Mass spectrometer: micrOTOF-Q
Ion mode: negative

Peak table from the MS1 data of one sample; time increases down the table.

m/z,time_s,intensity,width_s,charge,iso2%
1002.936,1095,6.8e2,2,-,-
978.759,1095,6.8e2,3,-,-
789.865,1095,5.1e2,2,-,-
770.202,1095,4.4e2,2,-,-
916.906,1095,4.3e2,5,-,-
899.562,1095,4.1e2,4,-,-
530.099,1095,3.9e2,2,-,-
969.245,1095,3.4e2,3,-,-
805.693,1095,7.4e2,6,2,-
755.186,1095,6.4e2,5,-,-
320.042,1095,6.3e2,4,-,-
894.231,1095,5.7e2,2,-,-
703.159,1095,5.1e2,6,-,-
904.255,1095,4.3e2,2,-,-
909.904,1095,4.1e2,3,-,-
881.888,1095,3.9e2,3,-,-
1003.595,1095,3.7e2,2,-,-
936.240,1096,8.2e2,6,-,-
736.158,1096,7.4e2,4,-,-
987.748,1096,6.9e2,4,-,-
933.904,1096,6.0e2,5,-,-
1003.262,1096,5.7e2,3,-,-
985.933,1096,5.4e2,5,-,-
968.581,1096,5.0e2,4,-,-
753.671,1096,4.4e2,7,-,-
985.265,1096,4.0e2,3,-,-
894.574,1096,2.9e2,2,-,-
988.748,1096,8.2e2,5,-,-
858.707,1096,7.0e2,9,-,-
693.183,1096,6.4e2,4,-,-
831.202,1096,4.6e2,8,-,-
985.583,1096,4.5e2,2,-,-
898.905,1096,4.3e2,4,-,-
701.667,1096,3.7e2,3,-,-
832.210,1096,7.8e2,3,2,-
883.724,1096,7.0e2,2,-,-
702.161,1096,5.6e2,5,2,-
676.657,1096,5.3e2,4,-,-
840.195,1096,4.1e2,7,-,-
841.198,1097,6.1e2,3,-,-
